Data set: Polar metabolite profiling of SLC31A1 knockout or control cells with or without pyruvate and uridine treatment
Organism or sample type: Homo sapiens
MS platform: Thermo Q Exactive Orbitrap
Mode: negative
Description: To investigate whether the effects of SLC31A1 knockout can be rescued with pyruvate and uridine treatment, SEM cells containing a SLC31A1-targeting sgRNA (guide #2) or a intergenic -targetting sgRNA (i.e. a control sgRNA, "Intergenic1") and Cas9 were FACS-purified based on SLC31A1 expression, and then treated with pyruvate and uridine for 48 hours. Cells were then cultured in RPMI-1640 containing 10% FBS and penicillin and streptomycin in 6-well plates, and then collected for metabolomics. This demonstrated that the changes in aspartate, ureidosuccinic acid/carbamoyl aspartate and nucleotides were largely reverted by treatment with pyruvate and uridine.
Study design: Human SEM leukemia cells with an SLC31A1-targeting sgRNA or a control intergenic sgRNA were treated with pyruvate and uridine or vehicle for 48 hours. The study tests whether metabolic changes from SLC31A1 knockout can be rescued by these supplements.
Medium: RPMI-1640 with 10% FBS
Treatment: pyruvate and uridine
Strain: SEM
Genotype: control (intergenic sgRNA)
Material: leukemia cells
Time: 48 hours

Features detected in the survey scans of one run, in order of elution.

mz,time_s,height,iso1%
199.171,517,9.3e4,-
237.125,517,9.3e4,-
448.122,517,9.1e4,-
171.007,519,1.0e6,-
112.988,519,6.7e5,-
461.075,519,6.2e5,21
242.080,519,4.5e5,5
266.060,519,3.8e5,25
292.073,519,3.6e5,-
223.046,519,3.1e5,-
95.980,519,2.8e5,-
197.022,519,2.7e5,-
205.035,519,1.7e5,-
263.002,519,1.7e5,-
170.009,519,1.7e5,-
200.998,519,1.6e5,-
463.110,519,1.5e5,-
428.096,519,1.4e5,-
130.999,519,1.1e5,-
271.058,519,9.6e4,-
289.057,519,9.5e4,-
246.062,519,8.8e4,-
344.046,519,8.2e4,-
399.079,519,7.7e4,-
242.176,519,7.7e4,-
389.054,519,7.4e4,-
318.096,520,5.5e5,15
294.070,520,1.2e5,-
119.035,520,1.4e6,-
363.057,520,4.0e5,-
256.096,520,4.0e5,-
218.031,520,3.2e5,-
278.999,520,1.3e5,-
229.083,520,1.2e5,-
379.070,520,1.0e5,-
232.984,520,9.1e4,-
257.030,520,9.1e4,-
390.036,520,8.6e4,-
389.034,520,8.4e4,-
409.043,520,7.6e4,-
319.048,522,6.2e5,-
71.014,522,1.5e6,-
353.993,522,8.6e5,13
83.014,522,5.6e5,-
76.970,522,4.4e5,-
86.000,522,3.4e5,-
369.004,522,3.3e5,7
318.052,522,2.2e5,-
321.081,522,2.0e5,-
413.094,522,1.7e5,-
371.084,522,1.6e5,-
248.049,522,1.4e5,-
331.050,522,1.2e5,-
431.064,522,1.1e5,-
610.169,522,1.1e5,-
367.089,522,1.1e5,-
374.081,522,9.6e4,-
451.091,522,9.3e4,-
331.555,522,9.1e4,-
425.058,522,8.1e4,-
428.053,522,8.0e4,-
421.062,523,3.8e5,10
348.063,523,1.4e6,-
347.043,523,9.5e5,-
432.128,523,8.0e5,29
343.043,523,6.6e5,-
449.075,523,5.7e5,10
365.037,523,4.8e5,26
395.083,523,3.1e5,-
350.049,523,3.1e5,-
429.049,523,2.8e5,-
411.078,523,2.5e5,-
392.052,523,2.4e5,-
221.030,523,2.0e5,-
391.053,523,2.0e5,-
345.027,523,1.7e5,-
390.049,523,1.6e5,-
381.049,523,1.6e5,-
523.074,523,1.6e5,-
407.064,523,1.5e5,-
448.079,523,1.5e5,-
259.985,523,1.4e5,-
393.068,523,1.3e5,-
276.073,523,1.3e5,-
365.073,523,1.3e5,-
322.079,523,1.2e5,-
557.142,525,8.3e4,-
373.078,525,5.7e5,-
608.161,525,5.0e5,17
287.041,525,3.9e5,-
619.100,525,2.3e5,20
471.101,525,1.7e5,-
382.064,525,1.3e5,-
126.003,526,5.8e5,-
295.067,526,4.8e5,-
322.022,526,3.9e5,8
271.004,526,3.1e5,-
366.068,526,2.9e5,-
283.264,526,2.9e5,-
499.094,526,2.4e5,-
507.080,526,2.4e5,-
307.067,526,2.4e5,-
549.058,528,3.7e5,-
441.089,528,3.6e5,-
263.041,528,3.3e5,-
351.022,529,1.3e5,-
176.019,529,1.2e6,-
182.010,529,7.7e5,-
229.977,529,7.3e5,-
253.002,529,6.6e5,-
347.060,529,5.9e5,-
405.068,529,5.2e5,-
437.021,529,2.9e5,-
440.105,529,2.7e5,-
376.006,530,7.1e4,35
117.008,531,7.3e5,-
334.076,531,5.1e5,-
456.087,531,4.9e5,-
467.109,532,1.8e5,-
351.102,532,1.6e5,-
175.315,532,1.1e6,-
226.996,532,4.5e5,-
230.067,532,4.1e5,-
471.071,532,3.5e5,-
678.140,533,8.6e4,39
276.988,534,1.2e6,-
334.047,534,1.1e6,-
131.035,534,1.1e6,-
347.043,534,8.7e5,-
175.271,534,7.2e5,-
229.987,534,7.0e5,-
130.023,534,5.9e5,-
363.038,534,5.2e5,-
264.072,534,5.1e5,-
95.014,534,5.1e5,-
393.014,534,4.6e5,-
234.992,534,3.9e5,-
260.993,534,3.4e5,-
363.057,534,3.2e5,-
371.021,534,3.0e5,-
349.079,534,2.6e5,-
539.023,534,2.6e5,-
544.069,535,9.1e4,-
693.124,535,7.6e4,30
161.009,535,6.1e5,-
229.977,535,5.4e5,-
350.048,535,4.4e5,-
265.020,535,3.2e5,-
408.060,535,2.6e5,-
279.072,537,2.8e5,-
375.003,538,8.1e5,-
157.014,538,7.9e5,-
73.029,538,7.7e5,-
272.089,538,6.0e5,-
127.051,538,5.1e5,-
361.048,538,4.1e5,-
342.077,538,3.0e5,-
381.982,538,2.5e5,-
389.013,539,5.2e5,-
83.014,540,1.4e6,-
662.104,540,4.1e5,-
231.051,540,3.3e5,-
309.046,540,3.2e5,6
351.093,540,2.3e5,-
570.998,541,1.4e6,-
155.000,541,1.2e6,-
347.043,541,1.1e6,-
838.140,541,7.7e5,-
379.089,541,6.9e5,-
307.048,541,6.5e5,-
423.078,541,5.6e5,13
340.061,541,5.3e5,-
350.976,541,4.9e5,-
362.993,541,3.8e5,-
507.079,541,3.6e5,-
72.993,541,3.3e5,-
233.030,541,3.1e5,-
229.987,541,3.0e5,-
337.059,541,2.8e5,-
334.047,541,2.5e5,-
283.067,541,2.1e5,-
318.048,541,2.0e5,-
274.057,541,2.0e5,-
261.073,543,6.4e5,-
175.074,543,5.9e5,-
138.002,543,4.6e5,-
339.960,543,4.0e5,-
371.084,543,3.9e5,6
535.074,543,3.6e5,-
379.069,543,3.6e5,-
411.104,543,2.3e5,-
540.053,543,2.3e5,-
476.072,543,2.2e5,-
426.936,543,2.0e5,-
378.074,544,7.5e4,-
80.965,544,1.1e6,-
128.007,544,4.6e5,-
88.012,544,4.4e5,-
291.072,544,3.6e5,-
387.068,544,3.0e5,-
451.071,544,2.3e5,-
265.020,544,2.2e5,-
411.079,544,1.9e5,-
262.065,544,1.8e5,-
506.084,544,1.7e5,-
389.034,544,1.7e5,-
571.053,544,1.6e5,-
478.070,544,1.5e5,-
360.027,544,1.5e5,-
374.042,546,8.0e5,-
113.036,546,4.3e5,-
337.078,546,3.0e5,-
109.041,546,2.1e5,-
137.036,546,1.8e5,-
380.092,546,1.8e5,-
394.065,546,1.7e5,-
273.073,546,1.7e5,-
322.981,546,1.6e5,-
508.083,546,1.6e5,-
551.068,546,1.3e5,-
573.032,547,8.8e5,27
182.010,547,1.1e6,-
345.058,547,1.1e6,-
309.019,547,7.7e5,-
396.999,547,7.1e5,-
174.999,547,6.6e5,-
161.046,547,6.2e5,-
193.035,547,5.8e5,-
291.036,547,4.2e5,-
392.092,547,4.2e5,-
381.068,547,3.2e5,-
301.057,547,2.6e5,-
279.061,547,2.1e5,-
255.062,547,2.1e5,-
407.013,547,2.0e5,-
230.067,547,1.9e5,-
319.067,547,1.8e5,-
575.108,547,1.8e5,-
663.106,547,1.7e5,-
541.057,547,1.6e5,-
279.072,547,1.6e5,-
307.068,547,1.6e5,-
419.064,547,1.2e5,-
353.010,548,7.5e4,-
229.977,549,9.3e5,-
441.089,549,4.7e5,26
188.056,549,4.6e5,-
219.051,549,4.2e5,-
327.048,549,3.9e5,-
114.020,549,3.0e5,-
141.019,549,2.8e5,-
160.025,549,2.3e5,-
223.046,549,2.0e5,-
427.053,549,1.1e5,-
383.065,549,1.0e5,-
408.007,549,9.6e4,-
575.035,550,6.9e4,-
461.074,550,1.1e6,-
201.021,550,4.6e5,-
324.066,550,4.0e5,-
287.041,550,3.8e5,8
460.078,550,3.4e5,-
278.947,550,3.2e5,-
363.093,550,2.0e5,-
145.051,550,1.9e5,-
468.100,550,1.7e5,-
381.048,550,1.7e5,-
350.063,550,1.7e5,-
381.105,550,1.7e5,-
317.033,550,1.4e5,-
463.110,550,1.3e5,-
281.052,550,1.1e5,-
291.009,550,1.0e5,-
682.133,550,9.9e4,-
293.176,550,8.8e4,-
393.048,551,8.5e5,28
392.052,551,2.7e5,-
71.014,551,1.1e6,-
292.067,551,6.4e5,20
197.007,551,5.6e5,-
170.009,551,2.9e5,-
365.054,551,2.2e5,-
398.003,551,2.0e5,-
408.060,551,1.9e5,-
458.040,551,1.8e5,-
333.047,551,1.8e5,-
499.094,551,1.7e5,-
275.013,551,1.5e5,-
327.034,551,1.4e5,-
309.082,551,1.4e5,-
309.064,551,1.3e5,-
259.985,551,1.3e5,-
479.085,551,1.3e5,-
231.062,551,1.2e5,-
337.058,551,1.2e5,-
365.074,551,1.0e5,-
488.074,551,1.0e5,-
364.059,551,9.3e4,-
221.030,553,5.1e5,-
135.056,553,5.0e5,-
295.067,553,4.5e5,-
254.991,553,4.1e5,-
165.067,553,3.9e5,-
279.939,553,3.5e5,-
139.004,553,3.2e5,-
395.064,553,2.8e5,-
199.025,553,2.7e5,-
166.014,553,2.6e5,-
174.779,553,2.5e5,-
153.019,553,2.1e5,-
174.733,553,1.6e5,-
310.022,553,1.3e5,-
249.050,553,1.2e5,-
407.064,553,1.1e5,-
317.052,553,1.1e5,-
410.028,553,1.1e5,-
288.084,553,9.4e4,-
493.063,553,9.0e4,-
121.029,554,5.2e5,-
213.982,554,4.9e5,-
88.988,554,3.9e5,-
178.992,554,2.5e5,-
462.078,554,2.1e5,-
246.023,554,1.6e5,-
433.062,554,1.4e5,-
362.993,554,1.4e5,-
382.965,554,1.3e5,-
308.981,554,1.3e5,-
262.056,554,1.2e5,-
423.113,554,1.1e5,-
362.043,554,1.0e5,-
315.035,554,9.6e4,-
496.094,554,8.2e4,-
337.042,556,4.5e5,-
386.066,556,4.5e5,-
265.020,556,2.5e5,-
302.052,556,2.0e5,-
151.004,556,1.5e5,-
114.020,556,1.5e5,-
277.144,556,1.2e5,-
232.946,556,1.1e5,-
362.109,556,1.1e5,-
315.013,556,8.6e4,-
410.103,557,8.2e5,-
175.037,557,7.2e5,-
293.052,557,5.8e5,-
331.031,557,3.3e5,-
142.015,557,2.2e5,-
427.074,557,1.9e5,-
361.078,557,1.8e5,-
481.083,557,1.0e5,-
515.088,557,9.6e4,-
237.062,557,9.1e4,-
417.066,557,8.6e4,23
521.058,557,7.9e4,-
426.097,557,7.8e4,-
489.069,559,2.4e5,-
345.083,559,1.5e5,-
387.067,559,1.4e5,-
593.119,559,8.0e4,-
174.964,559,1.5e6,-
361.022,559,4.9e5,5
251.041,559,3.6e5,19
278.999,559,2.7e5,-
319.048,559,1.9e5,-
505.063,559,1.6e5,-
497.078,559,1.3e5,-
232.046,559,1.2e5,-
325.067,559,1.1e5,-
273.006,559,1.0e5,-
100.012,559,1.0e5,-
428.952,559,1.0e5,-
285.025,559,1.0e5,-
273.092,559,1.0e5,-
537.111,559,9.5e4,-
448.079,559,9.5e4,-
315.036,559,9.4e4,-
226.036,559,9.2e4,-
263.089,559,8.4e4,-
296.071,559,8.0e4,-
450.093,559,7.3e4,-
363.057,560,3.0e5,-
319.079,560,2.2e5,-
137.024,560,2.1e5,-
95.014,560,1.7e5,-
355.052,560,1.5e5,-
338.073,560,1.1e5,-
490.073,560,1.0e5,-
294.055,560,8.3e4,-
297.047,560,7.0e4,-
104.035,562,6.3e5,-
405.068,562,4.0e5,-
336.066,562,3.4e5,-
321.082,562,2.2e5,-
349.042,562,1.9e5,-
116.035,562,1.8e5,-
467.106,562,1.7e5,-
289.056,562,1.6e5,-
129.056,562,1.2e5,-
377.044,562,9.9e4,-
